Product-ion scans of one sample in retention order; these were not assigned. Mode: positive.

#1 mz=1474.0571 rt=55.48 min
361.267	10
364.291	47
387.355	14
583.615	20
599.518	9
609.643	18
612.598	3
687.029	7
704.752	9
706.659	16
714.565	3
723.941	19
724.630	82
728.860	2
730.662	10
744.773	19
750.610	100
751.343	5
768.610	6
782.591	19
946.890	10
972.788	23

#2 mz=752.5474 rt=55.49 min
266.263	4
267.258	6
268.262	2
293.313	2
361.264	6
362.270	13
363.446	8
364.239	71
365.241	100
366.261	53
387.310	24
388.278	64
389.291	41
390.289	26
391.276	41
392.284	23
572.668	2
611.658	5
693.509	21
709.663	2
733.601	3
734.589	61

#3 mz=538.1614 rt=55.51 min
147.066	23
149.045	82
150.044	9
151.042	22
167.056	8
221.085	16
223.066	13
281.052	84
282.052	39
283.049	100
299.062	67
300.062	29
301.059	75
328.963	15
343.016	20
344.977	8
345.977	8
346.974	22
361.026	15
415.036	12
416.038	15
417.035	90

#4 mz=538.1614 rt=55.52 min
281.018	13
282.010	6
283.035	18
299.007	4
300.049	2
301.044	3
417.127	1
504.192	4
505.134	53
519.601	1
521.108	100

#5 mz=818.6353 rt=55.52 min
183.985	39
508.517	2
552.449	2
605.645	1
607.708	1
631.799	2
632.782	2
633.645	13
634.603	2
677.602	15
695.695	3
720.662	1
758.631	3
759.625	26
760.679	100
800.806	3
801.732	2

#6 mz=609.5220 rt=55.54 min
134.980	4
145.038	4
171.034	4
185.159	4
201.091	4
203.111	4
213.126	5
227.188	3
261.276	6
269.232	5
277.234	6
279.287	100
285.269	4
287.293	4
305.315	18
311.307	7
313.320	4
329.301	3
355.292	4
517.628	6
535.626	4
591.605	32

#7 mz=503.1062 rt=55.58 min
147.066	27
149.045	100
167.056	13
221.085	26
225.042	2
239.095	8
281.051	85
283.030	1
299.062	66
322.078	1
324.988	2
326.966	28
341.018	21
344.977	40
359.029	18
399.002	2
415.037	49

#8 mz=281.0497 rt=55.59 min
72.880	11
133.111	6
163.107	6
175.226	7
179.182	5
193.122	15
205.197	7
207.181	5
215.217	7
221.151	21
223.105	7
235.276	8
239.197	10
245.277	20
252.264	14
253.219	18
263.189	100
264.195	27
265.022	17
267.040	13
268.032	6
269.178	7

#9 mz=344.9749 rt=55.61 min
111.104	23
173.183	6
183.122	20
233.033	15
256.213	12
262.189	8
271.249	8
281.315	6
303.368	24
327.358	100
328.245	31
329.070	48

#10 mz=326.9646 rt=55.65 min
83.985	6
86.022	7
122.933	5
131.034	8
132.907	6
174.977	31
193.180	8
195.956	20
217.263	12
250.967	100
266.191	11
267.196	31
281.190	11
285.268	31
290.220	24
291.317	24
298.365	7
299.343	13
308.334	16
309.279	87
315.929	5
318.357	12

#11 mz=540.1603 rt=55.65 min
147.066	20
149.045	66
149.063	13
150.044	18
151.042	54
223.080	13
281.051	33
282.052	29
283.049	100
284.049	37
285.046	36
299.062	21
300.062	20
301.059	77
302.060	28
303.056	31
328.963	15
330.961	13
346.974	27
347.975	14
348.972	24
419.033	31

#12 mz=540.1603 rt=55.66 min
281.090	4
282.183	5
283.078	19
284.084	6
285.087	8
299.133	2
301.098	4
302.122	1
303.168	2
419.140	2
506.350	5
507.190	60
522.530	11
523.226	100

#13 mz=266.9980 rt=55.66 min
224.979	100

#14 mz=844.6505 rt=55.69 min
104.105	4
118.081	5
146.859	5
146.983	14
176.152	4
184.074	100
291.826	5
292.933	5
357.772	5
560.313	5
614.568	4
661.549	9
669.916	5
785.546	11
807.304	6
813.018	6

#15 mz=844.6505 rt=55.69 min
184.064	1
582.109	1
639.533	1
659.007	2
659.782	9
661.738	1
703.804	2
784.617	10
785.626	56
786.654	100
787.934	1
826.764	5

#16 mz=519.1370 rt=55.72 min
109.103	6
147.066	20
149.045	65
176.831	6
221.084	16
235.945	6
281.051	100
288.691	7
299.062	90
326.965	21
341.018	14
344.978	27
357.208	6
359.025	7
415.038	28
428.964	6
501.425	6

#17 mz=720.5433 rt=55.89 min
109.101	1
125.000	2
181.874	1
181.975	1
184.073	100
185.077	12
186.078	5
211.212	1
246.935	1
344.255	1
345.865	1
395.686	1
416.270	1
480.918	1
542.504	1
577.514	2
578.523	5
579.527	31
589.931	1
697.227	1
709.701	1

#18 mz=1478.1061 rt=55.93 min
691.624	3
692.705	30
706.807	3
718.637	100
730.667	6
732.685	12
734.633	4
744.704	19
745.941	3
746.831	6
748.704	10
751.956	3
760.657	69
774.746	8
786.703	21
788.031	5
800.742	3
842.699	3
901.848	6
943.788	15
1333.112	2
1419.207	3

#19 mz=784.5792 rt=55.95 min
184.002	11
578.623	1
599.612	3
600.592	19
601.591	8
723.829	12
724.607	100
725.511	41
741.609	1

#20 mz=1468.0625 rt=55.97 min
361.199	13
390.269	15
391.215	13
464.533	7
577.731	53
578.762	32
609.638	7
718.036	10
718.695	73
719.722	20
721.124	7
734.639	52
735.787	41
748.686	15
750.404	70
751.752	100
761.762	23
763.822	10
917.636	11
941.703	10
1299.170	9
1450.967	27

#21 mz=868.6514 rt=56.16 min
464.417	2
478.512	1
504.431	3
586.379	3
657.860	1
681.660	2
683.025	3
683.749	29
685.547	5
767.634	2
770.640	1
772.057	1
781.434	2
783.747	6
786.798	1
792.956	1
808.717	12
809.732	15
810.720	100
825.827	2
850.737	10
851.892	3

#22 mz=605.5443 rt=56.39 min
135.055	10
136.054	4
137.077	3
149.092	8
150.082	3
151.086	5
153.075	3
163.106	5
164.092	3
165.098	5
177.133	3
247.272	21
248.243	17
249.262	3
265.270	100
266.261	83
267.250	15
321.314	17
322.322	17
530.610	20
531.613	8
548.688	4

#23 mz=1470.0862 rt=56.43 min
363.397	12
364.365	19
585.623	4
600.633	4
603.651	100
604.627	73
708.623	3
725.886	9
726.693	31
727.663	64
743.881	11
744.681	42
745.663	66
896.736	4
967.114	11
967.866	16
1105.808	3
1110.832	4
1428.053	4
1435.322	4
1436.974	5
1453.136	4

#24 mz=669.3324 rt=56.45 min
137.096	1
151.018	2
165.040	1
181.070	2
277.252	13
295.242	100
296.141	1
312.308	1
339.977	41
650.105	1
650.830	3
652.217	68

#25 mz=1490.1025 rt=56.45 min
603.586	72
604.568	100
605.656	43
703.864	2
704.826	4
718.911	2
720.704	2
730.813	5
732.680	3
734.715	2
743.753	6
744.694	46
745.637	71
746.603	37
758.605	2
760.775	2
770.706	3
771.588	1
772.713	2
786.720	2
1309.289	1
1431.162	2

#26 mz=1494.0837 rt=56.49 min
364.314	11
392.362	14
603.631	100
627.621	26
708.653	7
718.860	7
726.769	17
732.730	16
733.730	12
734.742	56
744.655	65
747.786	7
748.754	10
750.610	96
760.688	76
761.835	14
768.433	27
774.787	19
775.682	9
943.712	9
990.786	7
994.995	15

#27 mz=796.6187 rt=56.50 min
184.049	100
185.012	6
186.068	1
508.486	1
613.599	14
627.668	1
654.690	2
655.671	5
737.575	62

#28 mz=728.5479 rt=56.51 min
91.054	2
93.070	4
95.085	9
107.086	3
109.102	5
121.102	5
130.996	2
133.102	3
146.982	6
156.860	2
266.285	10
267.289	9
268.293	6
363.290	61
364.293	100
365.295	72
366.267	7
545.467	2
577.749	2
686.919	2

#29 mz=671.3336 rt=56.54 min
137.972	1
152.044	2
167.056	3
223.283	1
266.319	2
278.304	5
295.253	61
296.354	30
297.302	36
313.258	2
339.973	17
341.007	16
342.026	17
389.474	2
401.357	2
440.520	2
571.493	1
597.548	2
651.331	2
652.635	10
654.236	100
654.916	2

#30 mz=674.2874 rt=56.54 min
165.182	3
266.326	5
281.299	4
296.338	6
297.336	5
311.320	25
336.250	3
348.328	4
362.328	14
364.268	100
434.357	3
529.066	3
584.745	3
613.720	4
620.848	3
627.522	8
638.731	8
646.476	5
655.655	15
656.693	38
657.555	17
666.529	4

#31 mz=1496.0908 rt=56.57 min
341.362	25
603.592	19
605.679	38
627.539	27
628.678	65
720.629	23
734.737	60
735.763	35
744.666	20
746.547	23
748.655	100
750.792	23
751.679	35
752.610	23
760.697	50
761.713	43
762.740	34
768.569	17
769.595	31
770.695	31
775.709	18
1436.978	19

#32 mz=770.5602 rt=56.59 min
184.006	28
341.378	1
342.319	1
627.658	9
628.679	40
629.624	100
711.562	6

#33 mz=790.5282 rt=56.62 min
184.060	10
185.071	3
186.083	2
463.408	1
605.719	57
606.374	1
627.793	1
649.685	100
650.373	3
667.694	7
731.657	4
747.595	100
748.234	4

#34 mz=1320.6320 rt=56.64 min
465.286	10
634.755	12
693.398	22
720.716	12
740.711	32
783.656	19
787.550	20
796.761	17
802.719	20
811.809	13
836.766	15
1036.706	17
1052.060	16
1080.330	16
1117.761	17
1146.829	17
1249.225	10
1260.703	15
1279.050	11
1284.111	31
1286.100	13
1303.014	100

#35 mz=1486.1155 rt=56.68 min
341.212	4
536.528	1
577.620	29
627.669	32
718.589	58
719.507	4
720.489	2
732.754	5
740.553	2
741.780	3
745.640	2
766.460	5
767.460	2
768.624	100
770.770	1
782.743	3
796.774	3
901.701	2
1345.098	1
1425.493	2
1426.771	2
1427.431	1

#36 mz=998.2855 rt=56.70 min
267.052	19
281.005	46
282.112	35
299.058	19
341.088	33
348.048	11
355.166	49
356.120	30
371.156	32
372.075	21
429.182	82
430.177	53
445.236	28
446.208	26
503.235	65
504.284	64
742.379	14
939.976	12
955.705	11
963.771	39
964.434	100
981.171	32

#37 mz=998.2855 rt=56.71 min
265.130	6
267.049	6
281.027	41
297.093	7
299.133	7
325.044	11
341.082	26
355.066	54
358.976	8
371.170	46
415.030	6
429.207	100
445.237	20
503.193	86
519.286	8
674.710	5
812.728	6
947.279	6
962.407	31
963.383	87
979.991	23
980.963	15

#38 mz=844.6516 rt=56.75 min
184.059	7
309.119	4
309.994	12
462.380	21
463.386	6
464.431	3
535.516	7
603.715	3
604.406	6
633.721	6
645.744	4
657.656	4
658.753	6
659.653	63
661.661	4
703.591	14
746.596	2
784.629	9
785.585	47
786.651	100
826.595	14
827.605	2

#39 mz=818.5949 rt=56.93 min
184.007	100
508.485	3
550.432	18
619.723	1
633.659	23
635.658	4
675.685	2
676.648	20
677.665	23
694.745	2
695.600	2
757.641	1
758.655	13
759.635	77
760.694	2
773.860	1
774.651	21
775.625	20

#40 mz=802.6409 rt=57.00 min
183.982	100
184.976	19
186.075	4
369.161	2
387.283	6
390.260	33
413.287	14
416.284	14
442.355	6
464.365	2
603.600	12
617.705	6
661.727	2
679.505	4
742.724	2
743.626	4
744.599	6
758.750	2
759.598	3
783.885	2
784.652	11
802.650	6

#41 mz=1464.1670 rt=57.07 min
718.684	5
719.872	12
720.694	100
732.691	1
733.683	1
734.690	12
744.652	70
745.639	8
746.634	5
758.673	13
759.689	1
868.704	1
903.738	5
927.690	8
1405.100	6

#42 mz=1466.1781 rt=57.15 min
719.950	6
720.742	100
721.706	96
722.712	46
734.714	15
735.727	10
736.735	6
744.715	35
745.729	62
746.718	89
747.743	4
748.761	2
758.713	5
759.754	12
760.737	15
903.667	7
904.790	5
905.852	3
927.774	3
928.803	7
929.759	9
1407.252	11

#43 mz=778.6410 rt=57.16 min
95.085	2
104.107	5
109.101	2
120.966	4
125.000	4
146.982	5
164.009	7
184.074	100
185.077	38
186.078	39
187.081	8
255.802	2
279.268	3
373.977	3
462.336	8
490.366	5
503.207	2
504.223	2
504.342	4
532.240	3
615.544	3
637.520	12

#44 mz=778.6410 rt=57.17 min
184.021	18
185.018	8
186.029	8
386.282	5
387.311	7
388.352	4
389.397	8
390.323	20
391.333	13
392.337	20
393.363	12
394.347	6
490.519	6
497.438	13
523.433	16
593.670	9
637.661	100
643.675	4
657.791	4
719.663	6
735.630	7
760.664	11

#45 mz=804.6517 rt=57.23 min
95.085	2
102.055	2
109.101	2
120.966	13
125.000	3
146.982	6
164.009	3
178.024	9
184.074	100
185.077	27
186.078	21
187.081	4
341.306	8
443.253	2
463.221	3
605.551	18
621.537	2
627.536	20
649.518	84
663.534	7
745.517	6
747.494	10

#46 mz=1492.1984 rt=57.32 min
744.776	6
745.956	15
746.758	100
747.711	17
748.708	8
758.730	1
759.764	2
760.759	15
761.752	2
831.812	1
870.742	1
928.761	1
929.809	9
1433.249	4

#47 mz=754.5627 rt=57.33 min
163.938	4
266.209	4
267.222	4
268.315	1
284.341	1
364.256	77
365.265	100
366.259	47
389.320	26
390.288	56
391.320	39
392.355	2
416.416	1
571.602	3
591.621	2
613.560	40
631.556	4
694.743	2
695.620	26
711.511	78
735.597	9
736.608	44

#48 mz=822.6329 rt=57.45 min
183.989	100
184.983	9
185.983	3
508.423	1
639.622	13
681.634	2
763.573	52
822.643	2

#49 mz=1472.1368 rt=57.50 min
307.977	19
339.330	31
628.565	18
629.742	27
630.600	38
639.454	18
678.696	34
681.550	35
739.688	31
747.499	16
768.767	29
770.811	64
771.664	100
796.578	23
797.640	26
870.686	21
899.662	35
1017.127	23
1114.923	24
1126.124	19
1190.979	39
1438.933	54

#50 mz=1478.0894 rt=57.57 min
385.426	10
392.350	13
635.645	6
702.622	12
718.770	3
720.650	2
726.607	2
732.703	58
744.838	2
745.835	3
746.748	100
760.819	19
774.940	5
775.915	4
776.649	56
817.727	2
856.697	5
915.916	9
952.973	6
998.992	6
1419.447	2
1460.613	2

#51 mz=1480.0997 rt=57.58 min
364.360	8
392.382	12
393.431	7
702.806	7
720.736	42
732.519	13
733.682	22
734.747	63
746.691	100
747.770	42
748.699	33
752.752	5
760.758	49
774.776	14
776.593	16
777.732	33
778.731	22
917.798	5
930.729	5
943.871	7
1334.042	6
1421.150	14

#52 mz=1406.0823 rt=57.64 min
339.289	18
340.312	9
341.329	3
364.284	45
365.286	28
366.308	6
390.385	2
462.331	2
561.581	10
562.602	15
563.613	9
684.766	3
685.736	6
686.784	3
702.602	68
703.636	100
704.628	56
705.234	2
924.156	2
925.095	9
925.954	24
926.914	25

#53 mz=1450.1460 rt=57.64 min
364.224	2
385.308	2
702.734	2
705.710	2
724.650	1
745.663	2
746.724	59
747.711	100
748.669	57
749.672	2
771.899	2

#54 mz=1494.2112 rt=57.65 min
746.652	63
747.663	100
748.662	52
760.630	8
761.682	16
762.679	8
832.783	1
929.677	4
930.717	9
931.732	5
1434.241	1
1435.186	6

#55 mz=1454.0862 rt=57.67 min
339.261	4
361.279	2
363.297	2
364.245	29
389.308	14
390.270	5
392.298	5
512.413	2
561.531	6
611.631	12
684.627	2
702.553	32
734.615	5
750.751	2
751.775	7
752.623	100
776.615	2
924.833	10
950.910	2
952.944	2
974.778	14
1313.093	1

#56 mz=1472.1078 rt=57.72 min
563.660	4
573.084	5
629.699	100
702.710	9
712.358	4
746.600	6
768.672	18
769.620	18
770.751	69
848.573	16
849.492	7
850.724	8
909.640	4
910.599	8
911.724	6
993.036	7
1052.961	5
1187.609	14
1188.703	18
1410.783	21
1429.025	9
1453.938	7

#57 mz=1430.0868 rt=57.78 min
339.314	19
364.281	19
390.324	36
392.410	1
462.410	3
561.612	10
587.633	14
684.660	4
702.646	53
710.735	5
725.707	1
726.737	4
728.613	100
950.830	38
951.537	1
1289.137	1

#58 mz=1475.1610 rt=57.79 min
563.823	13
604.606	11
630.642	57
631.702	30
632.724	12
704.702	19
746.646	26
747.566	38
770.971	22
771.747	27
772.625	73
773.667	80
850.610	40
913.066	12
914.658	17
994.814	13
995.892	100
996.737	26
1037.799	13
1191.802	18
1431.225	44
1457.253	24

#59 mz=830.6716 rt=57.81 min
183.982	33
370.417	3
383.157	5
444.325	5
587.699	5
629.758	3
631.671	87
645.667	76
647.643	11
650.712	3
661.698	3
668.752	61
689.620	10
707.551	7
748.679	4
757.620	4
770.631	9
771.604	100
772.637	14
787.711	4
812.819	19
813.838	4

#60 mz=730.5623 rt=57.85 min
118.127	1
133.094	1
170.056	2
180.897	1
184.073	42
259.278	2
266.257	3
266.286	2
283.876	2
293.303	4
339.290	60
340.293	100
341.296	57
347.790	2
390.277	10
391.281	15
392.283	10
456.021	2
511.211	2
541.093	2
712.558	3
730.555	3

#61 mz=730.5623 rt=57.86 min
184.025	3
339.329	16
340.326	24
341.343	14
390.363	64
391.338	100
392.331	64
561.651	2
589.680	1
711.788	4
712.686	29

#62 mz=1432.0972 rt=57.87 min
339.245	28
340.321	16
364.297	26
365.306	14
390.256	53
391.243	31
392.262	8
561.529	6
562.585	10
563.586	41
587.537	11
588.601	14
589.630	8
702.616	42
703.615	72
704.586	61
728.556	87
729.592	100
730.605	62
950.883	14
951.855	35
952.834	45

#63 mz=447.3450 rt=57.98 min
83.118	2
85.068	31
99.056	28
141.057	91
148.944	15
166.921	3
286.909	1
287.848	3
289.128	100
292.270	4
307.191	49
429.412	6
431.319	2

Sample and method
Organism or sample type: Homo sapiens
Acquired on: LTQ Orbitrap Velos
Material: Calu-3 2B4 cells
Method: lipidomics, positive mode
Treatment: mock infection
Time: 0 hours
Project: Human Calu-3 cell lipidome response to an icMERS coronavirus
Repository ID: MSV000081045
